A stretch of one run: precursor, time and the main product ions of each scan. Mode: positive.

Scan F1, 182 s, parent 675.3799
{87.0442, 5}
{89.0610, 13}
{99.0422, 4}
{111.0436, 5}
{131.0714, 3}
{133.0853, 28}
{134.0885, 3}
{155.0677, 9}
{168.9909, 3}
{177.1090, 14}
{178.1125, 3}
{182.0710, 2}
{221.1390, 8}
{239.1486, 4}
{248.1359, 2}
{288.0698, 3}
{329.1212, 3}
{347.1830, 3}
{348.1603, 3}
{349.1582, 3}
{349.1844, 3}
{394.2174, 3}
{420.2253, 4}
{467.0258, 3}
{561.2217, 3}
{563.1622, 3}
{587.3246, 4}
{602.7430, 3}
{631.3676, 3}
{635.3929, 3}
{671.3497, 3}
{671.8167, 3}
{672.1694, 3}
{672.1968, 4}
{673.3395, 100}
{675.3809, 57}

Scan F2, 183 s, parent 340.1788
{89.0593, 4}
{133.0848, 1}
{144.0840, 1}
{145.0792, 1}
{166.0898, 1}
{188.1020, 1}
{210.1099, 1}
{221.1364, 1}
{316.1620, 1}
{337.1726, 1}
{337.6655, 1}
{338.1695, 4}
{340.1790, 100}

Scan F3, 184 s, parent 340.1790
{89.0400, 1}
{89.0594, 2}
{103.8858, 1}
{120.0990, 1}
{128.1143, 1}
{133.0854, 1}
{135.0962, 1}
{144.0768, 1}
{162.0586, 1}
{163.0256, 1}
{166.0850, 1}
{177.1100, 1}
{184.7825, 1}
{185.0756, 1}
{188.0717, 1}
{232.1250, 1}
{264.1158, 1}
{283.1822, 1}
{285.0142, 1}
{297.8779, 1}
{312.2638, 1}
{337.1774, 1}
{337.6697, 2}
{338.1712, 3}
{338.6779, 2}
{340.1788, 100}

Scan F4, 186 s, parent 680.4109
{87.0425, 7}
{88.0483, 2}
{89.0594, 82}
{90.0624, 4}
{103.0731, 2}
{117.0921, 5}
{131.0702, 6}
{133.0857, 100}
{134.0909, 6}
{175.0961, 4}
{177.1111, 53}
{178.1155, 7}
{219.1259, 3}
{221.1377, 22}
{222.1387, 3}
{265.1631, 11}
{267.1784, 3}
{283.1774, 5}
{309.1927, 7}
{327.1990, 6}
{353.2157, 6}
{397.2441, 6}
{415.2587, 3}
{441.2719, 7}
{442.2734, 3}
{459.2848, 3}
{485.2943, 5}
{503.3037, 3}
{573.3594, 4}
{591.3604, 5}
{596.1833, 2}
{617.3769, 3}
{627.3121, 3}
{635.3798, 6}
{663.3425, 3}
{680.4122, 54}

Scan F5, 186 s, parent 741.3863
{89.0596, 1}
{149.0214, 1}
{159.1158, 1}
{172.0484, 1}
{177.1121, 4}
{195.0768, 1}
{221.0764, 1}
{227.1239, 1}
{257.1180, 2}
{271.0001, 1}
{340.2026, 2}
{396.9868, 1}
{523.1781, 1}
{569.7916, 1}
{583.5516, 1}
{586.0127, 1}
{590.6735, 1}
{591.3553, 1}
{613.1342, 1}
{636.0289, 1}
{644.0469, 2}
{645.5507, 2}
{648.1462, 1}
{670.2303, 2}
{677.7897, 1}
{679.4260, 4}
{680.4102, 2}
{705.0932, 1}
{717.3588, 1}
{721.3997, 3}
{722.4268, 1}
{734.2781, 2}
{737.4316, 4}
{738.3936, 1}
{739.4459, 2}
{741.3894, 100}

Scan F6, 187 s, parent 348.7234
{80.0531, 3}
{87.0419, 14}
{89.0594, 100}
{102.0669, 10}
{107.0692, 4}
{124.0798, 16}
{131.0688, 5}
{133.0858, 91}
{134.0880, 4}
{144.0764, 25}
{146.0926, 4}
{155.0979, 15}
{166.0913, 27}
{168.1088, 7}
{175.0947, 6}
{177.1129, 76}
{188.1045, 22}
{188.1472, 4}
{190.1227, 4}
{199.0966, 3}
{199.1230, 19}
{208.1047, 3}
{210.1174, 7}
{221.1392, 20}
{231.0074, 3}
{243.1524, 4}
{254.1434, 4}
{265.1649, 7}
{309.6889, 2}
{331.1785, 4}
{340.2112, 19}
{347.1623, 3}

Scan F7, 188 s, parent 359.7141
{89.0579, 100}
{103.0376, 10}
{133.0863, 72}
{134.0873, 10}
{144.0750, 24}
{166.0899, 57}
{174.0744, 8}
{175.0969, 8}
{177.1125, 42}
{188.1037, 51}
{189.0490, 8}
{207.0525, 26}
{210.1186, 27}
{218.1033, 15}
{221.1369, 13}
{232.1316, 16}
{233.0688, 27}
{240.1113, 9}
{243.1116, 9}
{251.0843, 12}
{254.1426, 17}
{276.1578, 8}
{277.0907, 15}
{307.1731, 8}
{329.1855, 10}
{337.1749, 23}
{351.2024, 69}
{351.6994, 19}
{352.2101, 9}

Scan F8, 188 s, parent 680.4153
{87.0453, 8}
{89.0594, 80}
{91.0741, 5}
{117.0918, 5}
{131.0688, 17}
{133.0858, 100}
{134.0978, 5}
{147.1143, 5}
{175.0916, 11}
{177.1131, 53}
{178.1178, 4}
{218.0962, 5}
{219.1213, 10}
{221.1412, 25}
{222.1428, 5}
{265.1661, 11}
{266.8371, 4}
{283.1738, 5}
{293.2663, 6}
{307.1813, 6}
{309.1915, 20}
{327.0613, 4}
{327.1978, 7}
{353.2226, 9}
{354.2193, 4}
{371.2250, 9}
{383.1215, 4}
{415.2415, 6}
{441.2675, 5}
{459.2716, 8}
{485.2875, 6}
{529.3245, 9}
{547.3405, 4}
{591.3605, 5}
{635.3850, 7}
{653.1394, 5}

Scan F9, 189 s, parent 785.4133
{111.0415, 1}
{112.0480, 1}
{133.0889, 1}
{144.0808, 1}
{147.1012, 1}
{171.0769, 1}
{280.0538, 1}
{286.1401, 1}
{309.1894, 1}
{339.1199, 1}
{358.9640, 1}
{381.1453, 1}
{383.2163, 1}
{405.1141, 1}
{405.1774, 1}
{450.5012, 1}
{466.1432, 1}
{486.7522, 1}
{496.1787, 1}
{498.8996, 1}
{507.1799, 1}
{548.9180, 1}
{601.2309, 1}
{610.5126, 1}
{641.0648, 1}
{658.0497, 1}
{687.2052, 1}
{700.3161, 1}
{708.4953, 1}
{719.1832, 1}
{764.4505, 2}
{764.7692, 1}
{781.4659, 5}
{782.4557, 2}
{783.4261, 1}
{785.4125, 100}

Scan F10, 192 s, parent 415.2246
{87.0424, 13}
{89.0597, 100}
{103.0752, 8}
{125.0653, 7}
{133.0834, 36}
{151.0941, 6}
{174.0901, 8}
{177.1134, 6}
{177.1260, 7}
{186.0861, 8}
{187.0923, 7}
{192.9107, 6}
{196.0977, 6}
{199.1233, 7}
{203.0806, 6}
{208.1028, 12}
{217.0971, 8}
{230.1112, 8}
{233.0771, 7}
{251.1119, 6}
{259.1147, 8}
{274.1396, 13}
{285.1614, 6}
{287.1525, 8}
{294.1560, 15}
{303.1445, 11}
{307.1770, 8}
{347.1626, 7}
{349.1796, 8}
{391.1834, 6}
{392.1885, 9}
{392.6862, 8}
{393.2091, 8}
{397.1207, 6}
{404.2301, 8}

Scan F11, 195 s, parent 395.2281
{87.0417, 6}
{89.0594, 100}
{98.9763, 6}
{102.0665, 9}
{111.0828, 6}
{113.0633, 5}
{124.0805, 7}
{132.9838, 5}
{133.0855, 63}
{134.0923, 17}
{140.0726, 6}
{144.0783, 62}
{145.0833, 7}
{153.0856, 6}
{155.0978, 5}
{166.0916, 41}
{175.0895, 7}
{177.1178, 25}
{188.1053, 24}
{199.1257, 16}
{210.1191, 16}
{212.1112, 5}
{213.1135, 7}
{221.1407, 18}
{222.1443, 5}
{232.1313, 14}
{239.1407, 7}
{243.1462, 7}
{250.9815, 6}
{271.1235, 9}
{272.1403, 7}
{283.1799, 12}
{287.1189, 5}
{376.1982, 5}
{384.2377, 5}
{393.2046, 6}

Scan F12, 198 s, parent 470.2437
{87.0434, 7}
{89.0582, 14}
{111.0428, 4}
{133.0858, 13}
{207.0638, 4}
{221.1371, 4}
{230.1132, 4}
{252.1293, 3}
{253.1383, 3}
{274.1439, 3}
{285.1653, 3}
{296.1523, 4}
{297.1684, 4}
{318.1621, 4}
{340.1870, 4}
{340.2310, 3}
{340.6855, 3}
{347.1699, 5}
{349.1642, 6}
{405.2276, 4}
{405.9799, 3}
{433.1974, 3}
{435.2204, 6}
{436.7455, 4}
{437.2514, 4}
{445.1856, 5}
{450.1955, 3}
{459.1897, 3}
{459.2499, 20}
{459.7087, 3}
{459.7571, 7}
{460.2546, 3}
{467.2355, 21}
{467.7318, 8}
{468.2375, 9}
{470.2445, 100}

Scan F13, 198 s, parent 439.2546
{89.0593, 100}
{90.0634, 6}
{102.0664, 7}
{107.0677, 7}
{124.0792, 9}
{133.0856, 83}
{134.0851, 4}
{144.0775, 35}
{155.0954, 8}
{166.0898, 30}
{175.0930, 5}
{177.1127, 50}
{178.1145, 4}
{188.1034, 38}
{199.1249, 7}
{210.1168, 19}
{219.1224, 4}
{221.1380, 24}
{232.1276, 12}
{239.1416, 5}
{243.1519, 12}
{254.1419, 14}
{309.1959, 5}
{391.1931, 4}
{428.2653, 9}
{428.7620, 5}
{436.6877, 5}
{436.7158, 4}
{437.2350, 15}
{437.2819, 4}
{439.2556, 7}

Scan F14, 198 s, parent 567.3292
{81.0340, 11}
{89.0585, 100}
{133.0858, 88}
{134.0887, 25}
{137.0616, 8}
{155.0694, 14}
{175.0936, 10}
{177.1085, 27}
{178.1182, 10}
{195.1216, 19}
{199.0972, 15}
{221.1418, 14}
{228.1295, 7}
{239.1509, 19}
{243.1256, 15}
{250.1396, 11}
{261.1275, 8}
{283.1693, 10}
{287.1566, 11}
{294.1597, 10}
{327.2076, 8}
{331.1800, 15}
{349.1912, 10}
{360.7045, 9}
{371.2330, 12}
{382.2294, 11}
{393.2094, 9}
{419.2294, 7}
{437.2314, 12}
{556.3127, 24}
{556.8108, 23}
{564.2913, 50}
{564.7909, 14}
{565.2906, 20}
{565.3220, 14}
{565.8056, 11}

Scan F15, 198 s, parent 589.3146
{87.0462, 3}
{89.0599, 19}
{103.0400, 2}
{133.0855, 18}
{138.0671, 2}
{158.0906, 2}
{173.0761, 3}
{177.1107, 9}
{178.1153, 4}
{196.1290, 2}
{239.1534, 2}
{243.1243, 3}
{261.1302, 5}
{277.0957, 2}
{283.1785, 2}
{287.1443, 2}
{300.0052, 2}
{327.1703, 2}
{349.1802, 4}
{371.2138, 2}
{375.2018, 3}
{393.2133, 5}
{426.2554, 2}
{437.2353, 4}
{481.2686, 3}
{525.2932, 2}
{534.8076, 2}
{578.3224, 17}
{578.8258, 17}
{579.3285, 5}
{579.8145, 2}
{586.3048, 23}
{586.8096, 16}
{587.3105, 14}
{587.8137, 3}
{589.3138, 100}

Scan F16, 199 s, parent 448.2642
{89.0596, 100}
{102.0673, 7}
{131.0723, 14}
{133.0849, 62}
{134.0905, 7}
{144.0745, 19}
{151.1075, 6}
{166.0890, 44}
{175.0992, 11}
{177.1111, 46}
{188.1046, 14}
{189.0446, 8}
{189.1037, 11}
{197.1111, 9}
{207.0567, 19}
{210.1168, 34}
{221.1392, 6}
{232.1305, 27}
{240.1149, 14}
{241.1355, 8}
{243.1535, 7}
{251.0819, 15}
{254.1432, 22}
{276.1595, 7}
{283.1789, 6}
{417.7347, 6}
{428.2593, 9}
{428.7678, 13}
{437.2794, 7}
{439.2548, 94}
{439.7564, 33}
{440.2466, 14}
{446.2215, 12}

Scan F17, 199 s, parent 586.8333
{89.0595, 66}
{131.0695, 6}
{133.0858, 49}
{134.0878, 6}
{137.0586, 7}
{155.0772, 9}
{175.0991, 10}
{177.1075, 15}
{195.1225, 10}
{199.0943, 16}
{221.1389, 9}
{239.1521, 10}
{243.1277, 11}
{251.0814, 7}
{261.1270, 11}
{283.1732, 9}
{287.1541, 11}
{305.1601, 10}
{321.1326, 8}
{331.1674, 8}
{349.1894, 9}
{375.1999, 11}
{393.2072, 15}
{437.2304, 14}
{438.2336, 9}
{459.2222, 7}
{556.8062, 10}
{567.3323, 10}
{567.8343, 12}
{570.2264, 6}
{576.3438, 14}
{578.2569, 8}
{578.3205, 100}
{578.8228, 50}
{579.3212, 15}
{579.8209, 7}

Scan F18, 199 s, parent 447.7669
{87.0428, 6}
{89.0589, 100}
{133.0840, 40}
{134.0913, 11}
{144.0780, 20}
{155.0967, 5}
{166.0902, 22}
{175.0935, 6}
{177.1114, 22}
{188.1034, 17}
{199.1282, 7}
{210.1177, 27}
{218.1017, 5}
{221.1409, 12}
{232.1306, 30}
{254.1424, 13}
{262.1297, 6}
{265.1553, 4}
{276.1535, 11}
{277.0987, 5}
{303.1148, 4}
{309.1922, 4}
{353.2308, 6}
{417.2459, 5}
{428.2626, 8}
{439.2541, 49}
{439.7552, 18}
{440.2613, 5}
{445.2011, 4}
{445.2361, 6}

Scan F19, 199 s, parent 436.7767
{87.0449, 9}
{89.0589, 85}
{91.0773, 3}
{102.0673, 10}
{111.0730, 4}
{122.0634, 3}
{124.0777, 3}
{131.0726, 4}
{133.0849, 100}
{134.0888, 6}
{144.0786, 24}
{151.0978, 5}
{155.0998, 15}
{166.0904, 27}
{175.0944, 5}
{177.1118, 39}
{188.1034, 25}
{199.1267, 29}
{210.1163, 12}
{219.1260, 5}
{221.1382, 19}
{232.1284, 6}
{239.1562, 4}
{243.1543, 5}
{265.1623, 13}
{276.1541, 3}
{283.1694, 5}
{305.1583, 4}
{332.1803, 3}
{353.2235, 3}
{395.2260, 3}
{428.2608, 10}
{435.2193, 21}

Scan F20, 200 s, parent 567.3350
{87.0421, 15}
{89.0585, 100}
{133.0851, 84}
{134.0860, 18}
{151.0962, 15}
{155.0688, 15}
{177.1123, 22}
{181.0875, 9}
{194.7659, 9}
{206.1140, 8}
{210.1178, 8}
{225.1273, 8}
{243.1166, 11}
{283.1776, 16}
{287.1478, 16}
{294.6758, 8}
{327.2006, 23}
{331.1741, 8}
{371.2239, 22}
{404.7300, 12}
{415.2557, 22}
{426.2486, 14}
{426.7494, 9}
{433.2217, 8}
{437.0988, 9}
{437.2450, 8}
{454.1170, 10}
{463.2466, 13}
{468.7756, 10}
{481.2792, 8}
{507.2751, 8}
{556.3028, 9}
{556.8266, 8}
{564.2904, 14}
{565.2639, 16}
{565.3128, 11}

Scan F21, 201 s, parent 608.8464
{89.0592, 69}
{131.0686, 7}
{133.0850, 59}
{137.0572, 7}
{155.0685, 8}
{177.1125, 34}
{195.1232, 11}
{207.0556, 12}
{217.1016, 15}
{218.1099, 6}
{239.1492, 10}
{243.1208, 19}
{261.1310, 18}
{277.0924, 10}
{283.1675, 7}
{305.1580, 21}
{316.1920, 6}
{331.1707, 11}
{349.1850, 10}
{350.1910, 6}
{371.2292, 7}
{393.2045, 10}
{437.2490, 10}
{459.2543, 7}
{481.2603, 9}
{578.8287, 6}
{589.3138, 7}
{595.5592, 7}
{598.3644, 11}
{600.3385, 100}
{600.8362, 50}
{601.3389, 34}
{601.8401, 11}
{605.2982, 6}

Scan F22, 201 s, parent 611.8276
{89.0594, 10}
{133.0851, 19}
{155.0700, 3}
{173.0782, 3}
{175.0976, 3}
{177.1148, 9}
{195.1252, 3}
{207.0547, 3}
{217.1079, 3}
{221.1377, 4}
{239.1485, 2}
{243.1278, 5}
{261.1262, 7}
{277.0953, 3}
{283.1803, 2}
{287.1466, 6}
{288.1501, 2}
{305.1590, 8}
{331.1715, 4}
{349.1842, 6}
{382.2240, 3}
{393.2093, 8}
{437.2335, 9}
{450.2485, 3}
{481.2558, 8}
{525.2851, 4}
{579.3206, 3}
{600.3377, 43}
{600.8318, 18}
{601.3390, 5}
{608.3203, 25}
{608.8204, 26}
{609.3192, 10}
{609.3867, 4}
{610.3246, 3}
{611.8272, 100}

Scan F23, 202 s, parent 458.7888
{80.0533, 4}
{87.0422, 3}
{89.0590, 81}
{102.0677, 6}
{117.0941, 4}
{124.0787, 5}
{131.0684, 4}
{133.0851, 100}
{144.0787, 20}
{155.0997, 13}
{166.0888, 29}
{175.0919, 5}
{177.1120, 56}
{178.1097, 3}
{188.1026, 28}
{199.1240, 16}
{210.1167, 10}
{221.1385, 33}
{222.1380, 4}
{232.1298, 4}
{243.1472, 8}
{254.1401, 9}
{265.1653, 4}
{283.1707, 4}
{309.1956, 5}
{391.2048, 3}
{450.2708, 10}
{450.7723, 6}
{457.2371, 17}

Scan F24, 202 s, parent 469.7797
{80.0527, 8}
{87.0437, 11}
{89.0585, 88}
{90.0639, 8}
{107.0690, 5}
{117.0907, 6}
{133.0853, 100}
{144.0779, 39}
{145.0152, 6}
{166.0928, 34}
{173.0780, 6}
{177.1130, 30}
{178.1187, 12}
{188.1025, 52}
{210.1170, 19}
{211.1203, 6}
{219.1178, 6}
{221.1377, 19}
{232.1323, 10}
{254.1407, 14}
{276.1522, 14}
{298.1710, 6}
{331.1763, 7}
{439.2532, 6}
{448.7529, 7}
{458.7926, 16}
{459.2890, 10}
{461.2709, 74}
{461.7681, 25}
{462.7657, 8}

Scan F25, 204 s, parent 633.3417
{89.0585, 18}
{111.0419, 2}
{133.0861, 24}
{155.0723, 2}
{177.1134, 10}
{195.1233, 2}
{217.1080, 3}
{221.1404, 3}
{233.0694, 2}
{239.1485, 2}
{243.1202, 3}
{283.1741, 2}
{287.1505, 4}
{305.1606, 2}
{327.1680, 2}
{327.1964, 2}
{331.1779, 2}
{349.1805, 4}
{371.2279, 2}
{375.2068, 3}
{393.2022, 4}
{419.2244, 2}
{437.2372, 3}
{463.2548, 2}
{481.2653, 3}
{482.2729, 2}
{507.2993, 2}
{525.2840, 2}
{578.8176, 2}
{622.3483, 27}
{622.8524, 19}
{623.3572, 7}
{630.3333, 25}
{630.8386, 14}
{631.3474, 11}
{633.3395, 100}

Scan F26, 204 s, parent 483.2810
{87.0428, 9}
{89.0590, 98}
{90.0626, 6}
{102.0658, 5}
{117.0883, 3}
{124.0822, 7}
{131.0689, 9}
{133.0856, 100}
{134.0894, 4}
{144.0768, 26}
{155.0979, 7}
{166.0909, 44}
{175.0950, 9}
{177.1125, 57}
{178.1134, 4}
{188.1040, 37}
{199.1239, 15}
{210.1159, 23}
{221.1393, 21}
{232.1292, 22}
{243.1536, 10}
{254.1429, 14}
{265.1671, 7}
{276.1581, 6}
{283.1763, 7}
{295.6906, 4}
{327.1975, 4}
{391.1933, 3}
{472.2912, 10}
{472.7977, 4}
{473.2988, 4}
{480.7507, 4}
{480.7946, 6}
{481.2624, 5}
{483.2820, 14}

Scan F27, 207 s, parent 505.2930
{87.0459, 5}
{89.0593, 100}
{90.0632, 6}
{102.0674, 5}
{124.0810, 10}
{131.0683, 6}
{133.0854, 91}
{134.0881, 7}
{144.0776, 26}
{155.0983, 9}
{166.0901, 45}
{175.0975, 4}
{177.1125, 62}
{188.1031, 39}
{199.1246, 16}
{210.1152, 22}
{221.1396, 23}
{232.1332, 18}
{243.1524, 8}
{254.1446, 17}
{265.1622, 5}
{276.1566, 7}
{283.1773, 4}
{309.1913, 6}
{327.2058, 5}
{353.2176, 3}
{494.8012, 4}
{502.2613, 5}
{502.7745, 3}
{502.8187, 3}
{503.3135, 4}
{505.2932, 8}

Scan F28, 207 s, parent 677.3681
{87.0450, 2}
{89.0590, 14}
{113.0589, 2}
{133.0853, 10}
{134.0871, 1}
{139.0753, 2}
{155.0732, 2}
{177.1104, 9}
{207.0527, 3}
{221.1393, 2}
{233.0680, 2}
{239.1460, 2}
{261.1314, 2}
{277.0884, 1}
{287.1516, 2}
{305.1593, 4}
{327.1980, 2}
{341.1472, 2}
{349.1761, 2}
{375.1982, 2}
{393.2052, 4}
{437.2359, 4}
{438.2451, 2}
{463.2550, 2}
{481.2640, 3}
{525.2831, 5}
{666.3774, 20}
{666.8736, 15}
{667.3857, 7}
{667.8844, 3}
{674.3560, 22}
{674.8015, 2}
{674.8610, 24}
{675.3662, 9}
{675.8610, 6}
{677.3671, 100}

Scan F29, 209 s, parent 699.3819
{87.0426, 3}
{89.0589, 15}
{131.0671, 1}
{133.0844, 15}
{155.0700, 5}
{173.0808, 2}
{177.1122, 7}
{195.1322, 1}
{199.0969, 1}
{207.0586, 1}
{221.1400, 3}
{239.1481, 2}
{243.1210, 3}
{287.1511, 2}
{305.1568, 2}
{327.2013, 2}
{349.1832, 5}
{371.2370, 2}
{393.2089, 3}
{415.2532, 2}
{419.2352, 2}
{437.2345, 6}
{481.2564, 3}
{525.2829, 2}
{569.3070, 2}
{613.3317, 1}
{637.3434, 1}
{644.8677, 2}
{688.3879, 23}
{688.8899, 12}
{689.3869, 9}
{689.8918, 3}
{696.3699, 25}
{696.8843, 23}
{697.3948, 13}
{699.3807, 100}

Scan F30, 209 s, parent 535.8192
{87.0431, 10}
{89.0583, 53}
{133.0852, 100}
{134.0881, 13}
{144.0776, 18}
{166.0895, 21}
{175.0952, 7}
{177.1115, 56}
{188.0996, 10}
{189.0645, 6}
{199.1273, 7}
{207.0545, 6}
{210.1158, 31}
{221.1388, 24}
{232.1315, 20}
{233.0719, 6}
{254.1443, 14}
{276.1537, 10}
{298.1678, 15}
{309.1939, 10}
{320.6877, 8}
{321.1192, 6}
{419.2262, 8}
{513.2806, 10}
{516.3120, 11}
{516.8035, 9}
{524.8358, 21}
{527.3051, 52}
{527.8115, 41}
{528.3080, 8}
{533.2645, 6}
{535.8130, 35}

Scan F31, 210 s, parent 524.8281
{80.0543, 8}
{87.0451, 19}
{89.0590, 100}
{102.0704, 6}
{103.0360, 8}
{124.0812, 6}
{131.0718, 6}
{133.0856, 93}
{144.0770, 25}
{146.0930, 8}
{147.0665, 4}
{155.0976, 19}
{164.1015, 6}
{166.0899, 21}
{175.0969, 10}
{177.1120, 49}
{178.1169, 7}
{186.1146, 4}
{188.1031, 11}
{199.1234, 13}
{208.1249, 6}
{210.1184, 23}
{221.1362, 32}
{232.1284, 7}
{239.1490, 7}
{254.1416, 12}
{327.2082, 6}
{486.3134, 4}
{508.2852, 4}
{516.8068, 5}
{523.2746, 19}
{524.8232, 6}

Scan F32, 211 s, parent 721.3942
{87.0432, 2}
{89.0584, 16}
{117.0896, 2}
{131.0695, 4}
{133.0858, 18}
{174.0784, 2}
{177.1141, 10}
{207.0595, 2}
{221.1363, 4}
{239.1481, 3}
{243.1219, 3}
{261.1344, 3}
{277.0898, 2}
{305.1599, 4}
{331.1757, 2}
{349.1863, 6}
{393.2133, 6}
{419.2424, 3}
{437.2333, 4}
{481.2574, 3}
{482.2631, 2}
{525.2904, 7}
{569.3220, 2}
{696.3575, 2}
{697.3611, 2}
{699.4153, 2}
{710.4033, 22}
{710.8964, 20}
{711.4081, 11}
{711.9041, 2}
{718.3834, 25}
{718.6147, 2}
{718.8923, 28}
{719.4151, 26}
{719.5721, 2}
{721.3930, 100}

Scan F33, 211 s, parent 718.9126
{87.0426, 5}
{89.0590, 37}
{131.0701, 13}
{133.0856, 56}
{177.1127, 25}
{199.0954, 7}
{221.1368, 8}
{239.1503, 8}
{243.1241, 9}
{261.1329, 8}
{283.1759, 11}
{305.1568, 8}
{327.2019, 9}
{331.1736, 5}
{349.1881, 10}
{365.1463, 7}
{375.2110, 6}
{393.2224, 10}
{401.2213, 6}
{419.2308, 15}
{437.2399, 20}
{463.2528, 8}
{481.2670, 9}
{483.2760, 6}
{507.2814, 9}
{525.2844, 22}
{569.3109, 8}
{707.9130, 19}
{708.4282, 25}
{710.4083, 51}
{710.9081, 52}
{711.4000, 15}
{711.9103, 12}
{716.4379, 12}
{716.9402, 16}
{718.9097, 100}

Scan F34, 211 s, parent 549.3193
{80.0529, 9}
{87.0427, 14}
{89.0592, 89}
{90.0610, 6}
{117.0882, 7}
{131.0741, 4}
{133.0853, 100}
{134.0902, 9}
{144.0764, 23}
{155.0977, 8}
{166.0912, 33}
{177.1133, 68}
{178.1134, 6}
{188.1030, 43}
{199.0908, 5}
{199.1259, 11}
{210.1156, 19}
{221.1387, 15}
{222.1437, 4}
{232.1297, 15}
{243.1529, 18}
{254.1399, 12}
{276.1547, 11}
{295.6962, 5}
{309.1881, 5}
{320.1850, 5}
{349.1840, 4}
{419.2282, 5}
{538.3286, 7}
{538.8356, 7}
{539.3282, 5}
{545.7921, 7}
{546.2861, 11}
{546.8420, 8}
{549.3161, 17}

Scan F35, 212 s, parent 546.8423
{80.0536, 6}
{87.0417, 8}
{89.0592, 88}
{90.0640, 6}
{117.0910, 5}
{131.0703, 5}
{133.0856, 100}
{134.0900, 4}
{144.0779, 14}
{155.0962, 8}
{166.0898, 33}
{175.0974, 6}
{177.1128, 33}
{178.1172, 4}
{188.1060, 19}
{199.1308, 10}
{210.1155, 15}
{221.1391, 26}
{230.1515, 4}
{232.1317, 19}
{239.1507, 5}
{243.1521, 13}
{254.1436, 8}
{265.1647, 7}
{276.1592, 4}
{309.1944, 8}
{327.2062, 5}
{339.7273, 5}
{538.3262, 7}
{545.2844, 41}
{546.8423, 4}

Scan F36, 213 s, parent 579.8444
{89.0584, 61}
{131.0666, 9}
{133.0856, 84}
{134.0913, 8}
{144.0770, 28}
{166.0932, 8}
{177.1130, 52}
{178.1170, 12}
{188.1053, 25}
{199.1258, 10}
{210.1168, 12}
{221.1357, 29}
{232.1297, 29}
{251.0785, 6}
{254.1458, 26}
{265.1744, 7}
{276.1563, 23}
{397.2419, 7}
{419.2216, 6}
{563.2636, 7}
{568.8514, 17}
{569.3571, 35}
{569.8911, 9}
{571.3334, 69}
{571.8361, 68}
{572.3372, 11}
{576.2731, 7}
{577.3751, 21}
{577.8723, 19}
{579.8419, 100}

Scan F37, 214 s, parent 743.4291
{87.0445, 27}
{89.0585, 61}
{113.0585, 6}
{133.0850, 100}
{134.0886, 9}
{137.0619, 7}
{151.0983, 6}
{177.1132, 38}
{199.0987, 5}
{221.1328, 15}
{233.0682, 7}
{239.1465, 12}
{287.1439, 10}
{327.2102, 12}
{331.1733, 10}
{349.1837, 10}
{371.2299, 11}
{375.2013, 9}
{393.2122, 10}
{450.0644, 6}
{481.2670, 8}
{482.2889, 6}
{525.2886, 12}
{557.8159, 6}
{569.3098, 16}
{613.3577, 10}
{697.3466, 6}
{721.4233, 7}
{721.9464, 7}
{732.4147, 30}
{732.9127, 33}
{733.4281, 9}
{740.3986, 22}
{740.9124, 54}
{741.4243, 23}
{741.9260, 14}

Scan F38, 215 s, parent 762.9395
{87.0425, 14}
{89.0587, 65}
{133.0856, 87}
{137.0590, 10}
{155.0715, 17}
{175.0965, 12}
{177.1110, 59}
{217.1040, 9}
{249.1244, 12}
{266.1725, 14}
{283.1821, 11}
{305.1581, 12}
{308.1758, 10}
{316.1845, 12}
{327.2013, 14}
{331.1771, 12}
{365.1537, 9}
{393.2074, 16}
{415.2494, 10}
{419.2304, 14}
{437.2377, 13}
{481.2520, 11}
{482.2628, 10}
{525.2925, 17}
{526.2989, 9}
{570.3257, 10}
{613.3560, 9}
{751.9485, 49}
{752.4569, 20}
{754.4260, 55}
{754.9290, 44}
{755.4277, 42}
{755.9366, 12}
{760.4595, 29}
{760.9659, 14}
{762.9391, 100}

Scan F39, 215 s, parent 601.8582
{80.0549, 5}
{89.0591, 69}
{133.0856, 61}
{134.0921, 5}
{166.0905, 8}
{175.0957, 6}
{177.1098, 32}
{178.1127, 8}
{188.1045, 11}
{210.1154, 9}
{221.1381, 7}
{254.1420, 9}
{276.1570, 11}
{283.1771, 6}
{342.2007, 6}
{371.2301, 6}
{523.2783, 6}
{571.8204, 6}
{590.8729, 14}
{591.3727, 8}
{593.3445, 76}
{593.8489, 38}
{594.3552, 16}
{599.4072, 6}
{599.8810, 6}
{601.8535, 100}

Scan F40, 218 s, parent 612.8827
{87.0427, 12}
{89.0588, 99}
{90.0628, 13}
{103.0359, 6}
{117.0892, 7}
{124.0805, 7}
{133.0850, 100}
{155.0988, 6}
{166.0882, 14}
{177.1108, 65}
{188.1054, 8}
{199.1237, 8}
{210.1182, 14}
{221.1392, 36}
{232.1288, 32}
{243.1500, 13}
{254.1432, 19}
{265.1644, 9}
{276.1440, 6}
{317.7068, 7}
{331.1728, 8}
{344.1718, 10}
{360.1648, 8}
{397.2447, 14}
{466.2324, 6}
{468.2566, 11}
{568.8421, 6}
{571.3316, 7}
{591.3156, 7}
{593.8680, 7}
{604.3671, 8}
{604.8776, 9}
{611.3251, 39}
{612.8829, 13}

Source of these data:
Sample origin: Homo sapiens
Acquired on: maXis impact HD
Material: stool (fecal swab)
Method: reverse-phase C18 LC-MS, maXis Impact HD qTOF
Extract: 90% ethanol-water
Title: American Gut Phase 1 - Metabolomics
Keywords: human, stool, fecal, metabolome
